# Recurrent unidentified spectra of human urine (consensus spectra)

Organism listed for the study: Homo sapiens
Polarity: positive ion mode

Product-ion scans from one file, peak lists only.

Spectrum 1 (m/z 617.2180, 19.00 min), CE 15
{177.1277, 6}; {223.1332, 4}; {233.1016, 3}; {242.1068, 100}; {330.1229, 18}; {418.1390, 12}; {483.2067, 6}

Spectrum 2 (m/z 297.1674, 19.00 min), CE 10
{214.9177, 1}; {232.9283, 2}; {250.9389, 1}; {261.1486, 1}; {279.1590, 2}; {279.2318, 1}; {297.1676, 100}

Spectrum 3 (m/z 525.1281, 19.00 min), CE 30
{349.0951, 33}; {352.0825, 8}; {367.1059, 100}; {368.1091, 4}; {385.1165, 20}; {390.1218, 18}

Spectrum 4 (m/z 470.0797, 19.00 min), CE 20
{178.2262, 7}; {293.1723, 3}; {294.0295, 19}; {294.1735, 4}; {312.0414, 6}; {336.0402, 9}; {349.0958, 29}; {365.0907, 6}; {367.1064, 93}; {385.1172, 10};
{390.1238, 3}; {408.0585, 4}; {429.0525, 35}; {447.0633, 100}; {465.0736, 18}

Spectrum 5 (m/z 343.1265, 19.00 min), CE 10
{279.0897, 1}; {281.1258, 1}; {282.9047, 1}; {283.0847, 1}; {297.1005, 1}; {301.0563, 1}; {301.0948, 2}; {301.1408, 1}; {303.0536, 1}; {303.0901, 3};
{320.0819, 1}; {321.0638, 1}; {321.1008, 1}; {325.1156, 9}; {326.1194, 1}; {327.2012, 14}; {343.1264, 100}

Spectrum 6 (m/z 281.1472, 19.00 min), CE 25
{134.0955, 100}; {159.1155, 12}; {176.1056, 34}; {190.9848, 4}; {193.1319, 4}; {197.1269, 19}; {210.0528, 11}; {219.0580, 17}; {221.1268, 7}; {239.1370, 48}

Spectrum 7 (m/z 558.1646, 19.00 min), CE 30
{341.1058, 67}; {342.1090, 8}; {359.1164, 100}; {360.1199, 13}; {369.1007, 12}; {382.1322, 5}; {387.1113, 19}; {401.1269, 11}; {413.1272, 5}; {415.1067, 4};
{429.1220, 32}; {430.1255, 4}; {441.1222, 6}; {457.1173, 7}

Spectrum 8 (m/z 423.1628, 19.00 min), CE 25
{109.1005, 1}; {133.1005, 1}; {211.1326, 1}; {229.1252, 1}; {245.1144, 2}; {245.1286, 2}; {246.1175, 4}; {246.1321, 2}; {247.0944, 6}; {365.1573, 1};
{405.2386, 1}; {423.1626, 100}

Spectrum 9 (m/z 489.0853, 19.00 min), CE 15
{313.0136, 3}; {313.1076, 9}; {367.1064, 12}; {368.0669, 26}; {386.0775, 22}; {409.1289, 10}; {429.0519, 36}; {447.0630, 100}; {448.0240, 5}; {465.0737, 15};
{466.0334, 10}; {489.0849, 23}

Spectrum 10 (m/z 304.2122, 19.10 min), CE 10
{245.1381, 1}; {304.2119, 100}

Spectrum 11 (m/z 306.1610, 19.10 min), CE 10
{181.1057, 1}; {241.8706, 1}; {259.8811, 2}; {263.0763, 1}; {264.8870, 1}; {265.0372, 1}; {265.0748, 1}; {265.1229, 8}; {278.1424, 1}; {282.8975, 1};
{283.0480, 1}; {283.0862, 2}; {283.1342, 5}; {288.1248, 1}; {306.1610, 100}

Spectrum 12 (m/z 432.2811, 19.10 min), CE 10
{113.0493, 3}; {133.0857, 5}; {153.1730, 3}; {178.2263, 9}; {257.1737, 3}; {415.2536, 100}; {432.2799, 61}

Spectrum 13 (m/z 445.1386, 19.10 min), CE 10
{54.9059, 1}; {254.8597, 1}; {269.1730, 2}; {302.2372, 2}; {329.1274, 2}; {370.0704, 2}; {385.1163, 2}; {416.8365, 2}; {419.3849, 2}; {421.1204, 2};
{443.1645, 2}; {445.1384, 100}

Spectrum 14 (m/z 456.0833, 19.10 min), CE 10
{236.0606, 10}; {254.0720, 5}; {279.0533, 4}; {280.0509, 100}; {281.0632, 4}; {366.0511, 8}; {456.0837, 28}

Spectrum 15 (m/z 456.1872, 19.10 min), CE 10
{51.9890, 3}; {58.9614, 3}; {64.0057, 2}; {67.8855, 3}; {135.0055, 3}; {217.7571, 3}; {237.9669, 2}; {274.7898, 3}; {279.1571, 6}; {280.0549, 5};
{280.1597, 15}; {281.0763, 19}; {341.0518, 4}; {411.0559, 4}; {428.0730, 4}; {429.0698, 5}; {456.1912, 100}

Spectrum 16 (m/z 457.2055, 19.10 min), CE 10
{152.9214, 2}; {154.0412, 4}; {213.8843, 4}; {263.1633, 5}; {281.0764, 10}; {281.1726, 37}; {286.0559, 2}; {376.0752, 4}; {396.2383, 4}; {397.0618, 5};
{457.2048, 100}

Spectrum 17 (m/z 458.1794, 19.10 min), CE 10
{102.9344, 2}; {134.0202, 3}; {165.0727, 3}; {210.2193, 3}; {221.8943, 2}; {231.2314, 2}; {240.9214, 3}; {261.3250, 3}; {281.1721, 3}; {282.0799, 4};
{282.1464, 21}; {282.1761, 6}; {311.3126, 1}; {365.8269, 2}; {389.7840, 3}; {458.1783, 100}

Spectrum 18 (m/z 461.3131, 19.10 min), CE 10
{123.8376, 2}; {169.1336, 8}; {170.0301, 2}; {243.7805, 3}; {269.1386, 3}; {291.1619, 2}; {313.2592, 2}; {324.0860, 2}; {348.7755, 2}; {372.3061, 2};
{414.3944, 3}; {439.1618, 3}; {461.3129, 100}

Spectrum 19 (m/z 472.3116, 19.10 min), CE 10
{89.0591, 3}; {114.0654, 2}; {129.0904, 3}; {133.0854, 5}; {173.1166, 3}; {177.1115, 2}; {297.1673, 2}; {359.1350, 9}; {371.0430, 8}; {372.0466, 2};
{413.0540, 2}; {431.0657, 4}; {431.1216, 2}; {444.2237, 3}; {455.2849, 40}; {456.2887, 6}; {472.3115, 100}

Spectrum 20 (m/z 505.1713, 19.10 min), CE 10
{293.1388, 5}; {294.1420, 27}; {445.1387, 100}; {463.1486, 15}; {464.1120, 28}; {505.1713, 10}

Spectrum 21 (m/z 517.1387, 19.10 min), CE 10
{55.0258, 2}; {81.9983, 3}; {116.9793, 1}; {138.9732, 3}; {177.0392, 3}; {183.1489, 2}; {240.0291, 2}; {261.2632, 3}; {301.9851, 3}; {310.3377, 2};
{336.1627, 3}; {517.1378, 100}

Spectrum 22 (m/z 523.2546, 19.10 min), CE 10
{54.9576, 1}; {73.9035, 1}; {90.8760, 1}; {133.1349, 1}; {146.1280, 1}; {176.0392, 1}; {210.0359, 1}; {246.1598, 1}; {291.7728, 1}; {311.1257, 2};
{329.1380, 2}; {329.2114, 5}; {347.0758, 2}; {521.0168, 1}; {523.2535, 100}

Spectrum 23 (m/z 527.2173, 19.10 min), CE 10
{84.8739, 1}; {142.9017, 1}; {154.0659, 1}; {178.2282, 5}; {283.0860, 4}; {301.0968, 2}; {348.4064, 1}; {351.0651, 2}; {351.1793, 2}; {370.1427, 2};
{385.9748, 2}; {445.0263, 2}; {460.2224, 1}; {471.7444, 1}; {477.3682, 2}; {486.0535, 2}; {509.6664, 2}; {527.2170, 100}

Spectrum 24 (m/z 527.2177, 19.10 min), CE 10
{109.0913, 1}; {114.0664, 2}; {211.9393, 1}; {217.1961, 1}; {249.0524, 1}; {254.2155, 1}; {283.0874, 2}; {288.7408, 1}; {301.0977, 1}; {351.0641, 2};
{366.9181, 1}; {430.0533, 1}; {463.0359, 2}; {486.0557, 1}; {499.4950, 1}; {527.2174, 100}

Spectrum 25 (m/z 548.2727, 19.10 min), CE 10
{76.0166, 1}; {254.2319, 1}; {315.6580, 1}; {336.6512, 2}; {337.3925, 1}; {365.1969, 1}; {372.0470, 1}; {396.7684, 2}; {428.7211, 1}; {482.0394, 1};
{531.0582, 2}; {548.2722, 100}

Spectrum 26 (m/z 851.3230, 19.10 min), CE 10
{91.0793, 4}; {156.9133, 4}; {163.0702, 4}; {310.8395, 4}; {338.9465, 4}; {442.0929, 4}; {443.8714, 4}; {445.1383, 100}; {463.1124, 6}; {463.1490, 18};
{468.1789, 5}; {499.2587, 32}; {657.2834, 8}; {675.2904, 61}; {738.4368, 4}; {763.3008, 4}; {832.2346, 4}; {851.3223, 10}

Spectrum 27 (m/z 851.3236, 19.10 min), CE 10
{78.9535, 4}; {83.9412, 4}; {90.0270, 4}; {173.9618, 4}; {202.7654, 5}; {281.2379, 4}; {303.6867, 4}; {409.3938, 4}; {445.1393, 100}; {463.1121, 14};
{463.1501, 17}; {489.2083, 4}; {499.2591, 42}; {551.8846, 4}; {675.2919, 60}; {741.3145, 3}; {851.3244, 10}

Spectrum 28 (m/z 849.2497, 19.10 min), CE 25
{275.0596, 99}; {293.0701, 100}; {311.0805, 4}; {317.0702, 4}; {335.0804, 4}; {361.0591, 3}; {377.0911, 16}; {437.1077, 4}; {451.1711, 4}; {469.1805, 3};
{497.1850, 41}

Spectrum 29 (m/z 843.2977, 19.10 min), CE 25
{52.0056, 4}; {178.2258, 16}; {221.8635, 6}; {235.9212, 5}; {263.1644, 5}; {269.1063, 7}; {287.1173, 20}; {321.6837, 5}; {369.2897, 4}; {385.1170, 6};
{385.1448, 5}; {427.1264, 9}; {437.0315, 5}; {445.1386, 100}; {463.1504, 11}; {500.1436, 6}; {613.6779, 5}; {754.7542, 6}

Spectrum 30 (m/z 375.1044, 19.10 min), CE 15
{141.0170, 3}; {171.0790, 100}; {211.0736, 4}; {293.0782, 4}; {375.1040, 11}
